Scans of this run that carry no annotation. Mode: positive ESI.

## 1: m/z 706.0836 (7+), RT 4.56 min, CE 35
Ion m/z|abundance
706.086|1.00
887.965|0.09
886.363|0.09
788.428|0.08
888.466|0.07
178.286|0.06
569.257|0.05
788.628|0.05
788.227|0.05
888.968|0.04
774.220|0.04
774.020|0.04
788.028|0.04
887.366|0.04

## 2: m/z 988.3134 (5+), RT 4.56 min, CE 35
Ion m/z|abundance
988.318|1.00
1145.852|0.06
226.119|0.06
178.285|0.05
1146.103|0.05
1145.603|0.04
244.130|0.03
985.115|0.03
1146.354|0.03
213.087|0.02
984.716|0.02
1146.606|0.02
966.906|0.02
1052.557|0.02

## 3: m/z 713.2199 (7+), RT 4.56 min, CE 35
Ion m/z|abundance
814.752|1.00
814.585|0.83
814.919|0.82
713.223|0.79
814.417|0.59
779.899|0.48
830.908|0.48
815.086|0.47
710.937|0.45
780.150|0.41
710.794|0.37
831.409|0.36
178.282|0.32
780.401|0.30

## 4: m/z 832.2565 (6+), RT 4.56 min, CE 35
Ion m/z|abundance
832.257|1.00
829.090|0.06
226.118|0.05
829.423|0.04
814.418|0.04
825.682|0.04
213.087|0.03
829.258|0.03
217.081|0.03
240.135|0.03
244.130|0.03
951.893|0.03
1001.511|0.02
826.581|0.02

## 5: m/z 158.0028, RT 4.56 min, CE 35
Ion m/z|abundance
97.007|1.00
125.003|0.68
106.992|0.47
78.997|0.30
56.965|0.06
60.986|0.05
120.045|0.05
112.076|0.05
59.068|0.05
120.024|0.03
143.073|0.03
97.991|0.03
123.036|0.02
70.065|0.02

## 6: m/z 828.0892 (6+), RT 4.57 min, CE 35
Ion m/z|abundance
828.091|1.00
178.288|0.10
226.119|0.05
825.256|0.05
213.087|0.04
830.906|0.04
831.409|0.04
244.129|0.03
819.685|0.03
178.276|0.03
825.086|0.03
810.751|0.03
826.433|0.02
819.433|0.02

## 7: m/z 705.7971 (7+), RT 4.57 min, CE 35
Ion m/z|abundance
705.799|1.00
886.363|0.31
887.964|0.31
788.225|0.29
788.427|0.27
788.627|0.25
774.220|0.23
888.464|0.20
569.257|0.17
774.017|0.15
226.119|0.13
774.418|0.13
887.366|0.12
888.969|0.10

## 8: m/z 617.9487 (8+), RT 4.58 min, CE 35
Ion m/z|abundance
617.949|1.00
690.220|0.30
689.933|0.28
689.790|0.27
690.077|0.22
706.881|0.22
569.257|0.20
657.190|0.15
657.023|0.14
675.871|0.14
178.289|0.14
707.215|0.14
676.037|0.12
657.356|0.11

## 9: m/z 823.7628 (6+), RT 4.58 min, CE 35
Ion m/z|abundance
823.764|1.00
985.281|0.08
888.464|0.07
887.965|0.07
226.119|0.06
886.364|0.04
985.785|0.04
820.931|0.04
888.965|0.03
916.880|0.03
967.524|0.03
980.777|0.03
213.087|0.03
244.129|0.02

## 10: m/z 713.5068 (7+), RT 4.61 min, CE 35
Ion m/z|abundance
713.509|1.00
814.586|0.37
814.753|0.28
814.920|0.24
814.418|0.23
710.794|0.20
710.651|0.18
815.086|0.15
666.149|0.15
710.936|0.14
831.409|0.14
666.349|0.13
830.908|0.13
711.079|0.12

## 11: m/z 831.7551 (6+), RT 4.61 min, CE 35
Ion m/z|abundance
831.758|1.00
178.286|0.29
226.119|0.14
780.150|0.12
213.087|0.12
240.135|0.10
916.377|0.10
936.475|0.10
779.898|0.09
775.395|0.08
825.427|0.08
780.399|0.08
814.583|0.08
977.302|0.08

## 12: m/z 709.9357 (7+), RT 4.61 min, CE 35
Ion m/z|abundance
709.936|1.00
810.918|0.17
810.584|0.16
661.347|0.14
810.416|0.12
810.751|0.12
830.906|0.12
707.651|0.09
707.220|0.08
831.406|0.08
655.948|0.08
811.085|0.07
656.352|0.07
707.507|0.07

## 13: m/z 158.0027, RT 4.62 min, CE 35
Ion m/z|abundance
97.008|1.00
125.003|0.73
106.992|0.49
78.997|0.32
60.986|0.05
112.076|0.04
120.023|0.04
70.065|0.03
148.019|0.02
130.008|0.02
95.086|0.02
84.044|0.02
134.987|0.02
102.091|0.02

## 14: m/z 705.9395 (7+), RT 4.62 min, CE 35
Ion m/z|abundance
705.940|1.00
178.285|0.26
788.226|0.10
886.362|0.09
888.465|0.08
788.625|0.08
569.258|0.07
887.964|0.06
592.645|0.06
788.023|0.05
967.518|0.05
226.119|0.05
788.427|0.05
888.965|0.05

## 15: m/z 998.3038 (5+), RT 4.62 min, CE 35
Ion m/z|abundance
998.309|1.00
226.119|0.04
1154.339|0.03
213.087|0.02
1109.573|0.02
995.306|0.02
1154.594|0.02
994.904|0.02
544.210|0.02
244.130|0.02
977.499|0.02
995.106|0.02
344.128|0.02
994.707|0.02

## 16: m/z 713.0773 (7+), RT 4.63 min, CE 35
Ion m/z|abundance
814.751|1.00
814.584|0.84
710.934|0.62
814.919|0.46
814.417|0.44
815.086|0.42
711.080|0.40
710.792|0.35
815.252|0.29
710.649|0.29
779.900|0.25
660.549|0.24
830.907|0.24
831.408|0.23

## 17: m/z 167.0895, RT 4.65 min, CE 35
Ion m/z|abundance
121.084|1.00
84.960|0.46
104.057|0.19
102.970|0.07
56.965|0.06
94.073|0.03
79.054|0.03
167.090|0.02
132.052|0.02
92.057|0.01
108.052|0.01
120.981|0.01
151.024|0.01
107.085|0.01

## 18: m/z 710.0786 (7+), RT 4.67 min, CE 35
Ion m/z|abundance
710.081|1.00
810.917|0.24
810.583|0.18
707.217|0.13
830.910|0.12
226.118|0.11
655.747|0.11
810.750|0.10
661.549|0.10
655.947|0.10
793.025|0.10
810.416|0.09
886.362|0.09
811.084|0.08

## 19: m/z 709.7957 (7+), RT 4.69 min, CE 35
Ion m/z|abundance
709.797|1.00
707.507|0.09
886.362|0.09
779.019|0.08
793.227|0.08
779.218|0.08
888.465|0.07
778.819|0.07
707.363|0.07
707.221|0.06
707.650|0.06
810.416|0.06
793.026|0.06
887.962|0.06

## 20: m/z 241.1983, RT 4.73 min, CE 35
Ion m/z|abundance
93.037|1.00
75.026|0.73
241.199|0.38
115.057|0.08
213.167|0.07
61.010|0.04
81.070|0.03
186.928|0.03
165.848|0.03
78.071|0.03

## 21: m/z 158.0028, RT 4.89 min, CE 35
Ion m/z|abundance
97.008|1.00
125.003|0.77
106.992|0.47
78.997|0.32
112.076|0.05
60.986|0.05
120.024|0.04
130.008|0.03
70.065|0.03
95.086|0.02
98.060|0.02
84.044|0.02
84.081|0.02
72.044|0.02

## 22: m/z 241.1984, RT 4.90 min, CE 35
Ion m/z|abundance
93.036|1.00
75.026|0.86
241.198|0.42
115.057|0.09
213.167|0.07
95.085|0.05
59.031|0.05
135.000|0.04
199.996|0.04
81.070|0.04
151.123|0.04
109.101|0.03
68.077|0.03
149.934|0.03

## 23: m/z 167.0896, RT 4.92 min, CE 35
Ion m/z|abundance
121.084|1.00
84.960|0.76
104.057|0.19
102.970|0.11
56.965|0.09
79.054|0.04
94.073|0.03
167.090|0.03
120.981|0.03
125.986|0.03
108.052|0.03
107.085|0.03
149.023|0.02
143.997|0.02

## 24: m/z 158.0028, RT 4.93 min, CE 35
Ion m/z|abundance
97.008|1.00
125.003|0.71
106.992|0.51
78.997|0.31
60.986|0.06
112.076|0.05
120.024|0.04
148.019|0.03
158.002|0.03
95.086|0.03
70.065|0.03
130.008|0.02
87.044|0.02
102.091|0.02

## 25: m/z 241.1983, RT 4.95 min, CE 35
Ion m/z|abundance
93.036|1.00
75.026|0.71
241.198|0.47
115.057|0.11
213.167|0.08
134.999|0.05
116.052|0.04
79.054|0.04
81.070|0.04
145.931|0.03
235.294|0.03
168.022|0.03
89.895|0.03

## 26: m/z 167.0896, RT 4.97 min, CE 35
Ion m/z|abundance
121.084|1.00
84.960|0.83
104.058|0.19
102.970|0.12
56.965|0.10
125.986|0.03
149.024|0.03
79.054|0.03
107.086|0.02
120.981|0.02
167.090|0.02
94.073|0.02
93.070|0.02
132.053|0.02

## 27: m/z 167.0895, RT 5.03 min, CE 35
Ion m/z|abundance
121.084|1.00
84.960|0.88
104.058|0.22
102.970|0.13
56.965|0.11
125.986|0.04
94.073|0.03
79.054|0.03
167.090|0.03
120.981|0.03
107.086|0.02
108.052|0.02
143.997|0.02
132.053|0.02

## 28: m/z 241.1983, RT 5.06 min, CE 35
Ion m/z|abundance
93.037|1.00
75.026|0.78
241.199|0.49
115.057|0.07
213.167|0.07
109.101|0.05
199.997|0.04
228.239|0.04
135.000|0.04
95.041|0.04
61.061|0.04
67.054|0.03
59.031|0.03
55.054|0.03

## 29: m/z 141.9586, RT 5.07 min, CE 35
Ion m/z|abundance
113.964|1.00
118.967|0.90
96.044|0.86
124.039|0.77
55.054|0.70
98.043|0.64
124.059|0.63
68.049|0.56
72.044|0.52
97.065|0.50
59.930|0.45
114.066|0.41
124.076|0.40
81.070|0.37

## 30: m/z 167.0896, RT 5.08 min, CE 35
Ion m/z|abundance
121.084|1.00
84.960|0.96
104.057|0.20
102.970|0.16
56.965|0.12
79.054|0.03
120.981|0.03
94.073|0.03
149.023|0.03
125.986|0.03
132.052|0.03
93.070|0.02
167.090|0.02
149.096|0.02

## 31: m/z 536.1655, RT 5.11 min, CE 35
Ion m/z|abundance
299.062|1.00
281.051|0.35
149.045|0.25
503.108|0.24
344.977|0.21
167.055|0.20
415.038|0.18
359.029|0.12
73.047|0.10
519.140|0.09
283.031|0.08
91.057|0.08
221.085|0.07
536.167|0.05

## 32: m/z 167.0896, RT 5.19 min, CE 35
Ion m/z|abundance
84.960|1.00
121.084|0.92
104.058|0.20
102.970|0.13
56.965|0.12
125.986|0.04
120.981|0.04
79.054|0.03
94.073|0.03
107.086|0.03
95.049|0.02
132.053|0.02
93.070|0.02
167.090|0.02

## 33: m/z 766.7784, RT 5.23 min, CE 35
Ion m/z|abundance
766.779|1.00
755.469|0.11
763.550|0.08
765.239|0.08
762.235|0.07
763.241|0.06
756.623|0.06
756.854|0.05
755.389|0.05
755.623|0.05
240.098|0.05
763.391|0.05
757.008|0.05

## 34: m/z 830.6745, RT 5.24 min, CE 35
Ion m/z|abundance
830.677|1.00
829.007|0.07
826.925|0.06
829.092|0.06
825.837|0.05
827.092|0.04
825.928|0.04
818.339|0.04
828.005|0.04
827.676|0.04
818.667|0.04
826.760|0.03
822.085|0.03
827.922|0.03

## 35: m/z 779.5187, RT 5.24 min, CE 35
Ion m/z|abundance
779.524|1.00
726.732|0.10
726.511|0.09
726.621|0.08
725.931|0.05
260.107|0.05
726.845|0.05
777.979|0.04
777.890|0.04
726.948|0.03
774.426|0.03

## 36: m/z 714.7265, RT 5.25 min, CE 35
Ion m/z|abundance
714.727|1.00
654.059|0.18
654.158|0.13
654.259|0.12
713.144|0.11
713.062|0.10
653.958|0.09
260.106|0.07
654.359|0.07
653.857|0.06

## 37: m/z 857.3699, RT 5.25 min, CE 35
Ion m/z|abundance
857.373|1.00
817.447|0.06
817.572|0.05
817.322|0.04
855.672|0.04
178.288|0.04
260.107|0.03
817.195|0.03
817.698|0.03
855.775|0.03
855.572|0.03
855.471|0.02
851.570|0.02
817.072|0.02

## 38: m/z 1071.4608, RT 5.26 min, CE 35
Ion m/z|abundance
1071.463|1.00
1069.341|0.04
260.107|0.04
1069.210|0.03
909.844|0.03
1064.587|0.02
1064.333|0.02
1069.594|0.02
1069.465|0.02
1064.840|0.02
910.178|0.02
1069.840|0.02
1068.086|0.02
1049.100|0.01

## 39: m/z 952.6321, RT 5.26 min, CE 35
Ion m/z|abundance
952.637|1.00
950.747|0.05
950.637|0.04
950.859|0.04
950.520|0.04
260.107|0.03
178.283|0.03
947.522|0.03
947.740|0.03
951.080|0.03
934.084|0.03
950.971|0.02
933.942|0.02
947.412|0.02

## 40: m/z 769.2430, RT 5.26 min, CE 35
Ion m/z|abundance
769.245|1.00
714.061|0.11
713.951|0.10
713.838|0.09
178.286|0.08
714.171|0.07
765.062|0.07
767.517|0.07
260.107|0.05
767.606|0.05
764.058|0.04
767.702|0.04
767.428|0.04
713.726|0.03

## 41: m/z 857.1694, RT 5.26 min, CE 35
Ion m/z|abundance
857.174|1.00
817.448|0.13
817.323|0.12
855.573|0.09
855.375|0.07
817.074|0.06
260.107|0.06
855.475|0.06
725.931|0.06
817.197|0.06
817.698|0.05
790.481|0.04
852.873|0.04
817.575|0.04

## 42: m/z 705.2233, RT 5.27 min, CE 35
Ion m/z|abundance
705.223|1.00
642.654|0.21
642.754|0.14
523.500|0.09
642.854|0.09
642.452|0.08
703.559|0.07
678.718|0.07
260.106|0.07
653.863|0.07
678.383|0.06
668.908|0.06
642.553|0.06
703.391|0.06

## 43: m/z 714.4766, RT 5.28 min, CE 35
Ion m/z|abundance
714.481|1.00
654.262|0.27
654.059|0.26
654.160|0.26
653.960|0.25
260.107|0.19
178.282|0.16
602.350|0.14

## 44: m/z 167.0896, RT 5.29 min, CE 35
Ion m/z|abundance
84.960|1.00
121.084|0.90
104.058|0.19
102.970|0.15
56.965|0.11
79.054|0.03
125.986|0.03
94.073|0.03
120.981|0.03
132.052|0.02
107.085|0.02
143.997|0.02
167.090|0.02
93.070|0.02

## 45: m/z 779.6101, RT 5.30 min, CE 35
Ion m/z|abundance
779.612|1.00
726.732|0.13
726.843|0.12
726.621|0.10
726.508|0.08
778.065|0.06
725.930|0.06
777.886|0.05
260.107|0.05
727.066|0.05
777.973|0.05
682.885|0.05
777.795|0.04
775.790|0.04

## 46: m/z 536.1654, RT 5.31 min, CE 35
Ion m/z|abundance
299.062|1.00
281.051|0.37
149.045|0.31
167.055|0.23
503.109|0.23
344.977|0.20
415.037|0.16
73.047|0.10
359.029|0.10
519.139|0.09
225.043|0.09
91.057|0.07
283.031|0.07
239.095|0.07

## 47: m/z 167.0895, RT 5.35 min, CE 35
Ion m/z|abundance
84.960|1.00
121.084|0.77
104.058|0.15
102.970|0.14
56.965|0.12
125.986|0.04
79.054|0.03
120.981|0.03
93.070|0.03
94.073|0.02
109.065|0.02
107.086|0.02
143.997|0.02
149.096|0.02

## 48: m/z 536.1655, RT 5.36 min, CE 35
Ion m/z|abundance
299.062|1.00
281.051|0.36
149.045|0.28
503.108|0.27
344.977|0.24
167.055|0.21
415.038|0.19
359.029|0.11
73.047|0.11
91.057|0.09
283.031|0.09
223.064|0.07
519.139|0.07
225.043|0.06

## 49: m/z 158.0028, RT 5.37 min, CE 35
Ion m/z|abundance
97.007|1.00
106.992|0.77
125.002|0.58
78.997|0.47
60.986|0.07
112.075|0.06
63.002|0.04
95.086|0.04
158.003|0.03
70.065|0.03
130.008|0.02
67.054|0.02
113.071|0.02
56.049|0.02

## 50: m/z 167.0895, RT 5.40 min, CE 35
Ion m/z|abundance
84.960|1.00
121.084|0.70
104.058|0.17
102.970|0.15
56.965|0.11
120.981|0.03
79.054|0.03
109.065|0.03
125.986|0.03
93.070|0.02
143.997|0.02
94.073|0.02
95.049|0.02
167.090|0.02

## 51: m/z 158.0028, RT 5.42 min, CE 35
Ion m/z|abundance
97.008|1.00
106.992|0.92
125.003|0.67
78.997|0.59
60.986|0.06
112.076|0.06
70.065|0.04
158.004|0.03
95.086|0.03
113.071|0.03
130.008|0.03
88.076|0.02
72.044|0.02
120.024|0.02

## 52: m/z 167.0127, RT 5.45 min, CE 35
Ion m/z|abundance
84.960|1.00
121.084|0.67
104.057|0.14
102.970|0.14
56.965|0.10
125.986|0.04
79.054|0.04
109.065|0.03
120.981|0.03
143.997|0.02
107.085|0.02
93.070|0.02
95.049|0.02
149.096|0.02

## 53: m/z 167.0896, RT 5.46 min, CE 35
Ion m/z|abundance
84.960|1.00
121.084|0.67
102.970|0.16
104.057|0.15
56.965|0.12
120.981|0.03
125.986|0.03
107.085|0.03
94.073|0.03
79.054|0.03
109.065|0.02
95.049|0.02
93.070|0.02
167.090|0.02

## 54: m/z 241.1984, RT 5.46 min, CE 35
Ion m/z|abundance
93.037|1.00
75.026|0.72
241.199|0.47
115.057|0.13
160.899|0.04
213.167|0.04
185.022|0.04
199.997|0.04
210.925|0.03
71.935|0.03

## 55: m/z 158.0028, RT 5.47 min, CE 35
Ion m/z|abundance
97.007|1.00
106.992|0.82
125.003|0.68
78.997|0.56
60.986|0.09
112.076|0.07
70.065|0.05
95.086|0.05
158.003|0.04
63.002|0.04
95.049|0.03
67.054|0.03
120.024|0.02
87.044|0.02

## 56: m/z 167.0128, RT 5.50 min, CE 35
Ion m/z|abundance
84.960|1.00
121.084|0.67
102.970|0.16
104.058|0.15
56.965|0.11
125.986|0.04
79.054|0.03
120.981|0.03
107.085|0.03
95.049|0.02
143.997|0.02
93.070|0.02
109.065|0.02
81.070|0.02

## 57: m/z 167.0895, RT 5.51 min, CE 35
Ion m/z|abundance
84.960|1.00
121.084|0.69
102.970|0.19
104.058|0.11
56.965|0.08
125.986|0.05
120.981|0.04
79.054|0.03
107.085|0.03
167.090|0.02
81.070|0.02
93.070|0.02
143.997|0.02
132.053|0.02

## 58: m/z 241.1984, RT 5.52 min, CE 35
Ion m/z|abundance
93.037|1.00
75.026|0.66
241.199|0.30
213.168|0.10
199.996|0.05
115.057|0.04
211.218|0.04
79.021|0.03
81.070|0.03
84.959|0.03

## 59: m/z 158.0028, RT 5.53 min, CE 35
Ion m/z|abundance
97.008|1.00
106.992|0.83
125.003|0.67
78.997|0.60
60.986|0.09
112.076|0.07
95.085|0.04
70.065|0.04
158.003|0.03
102.091|0.03
84.044|0.03
98.060|0.03
57.070|0.02
130.008|0.02

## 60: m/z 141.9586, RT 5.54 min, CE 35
Ion m/z|abundance
96.044|1.00
118.967|0.80
55.054|0.80
59.930|0.58
113.964|0.56
96.081|0.55
68.049|0.53
114.066|0.47
55.018|0.45
56.942|0.45
97.040|0.45
100.076|0.42
124.039|0.42
72.081|0.39

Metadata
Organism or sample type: Homo sapiens
Mass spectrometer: Thermo Orbitrap Fusion Lumos Tribrid
Clinical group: leukemia
Method: reversed-phase positive mode
Material: pre-infusion CD19 CAR-T cells
This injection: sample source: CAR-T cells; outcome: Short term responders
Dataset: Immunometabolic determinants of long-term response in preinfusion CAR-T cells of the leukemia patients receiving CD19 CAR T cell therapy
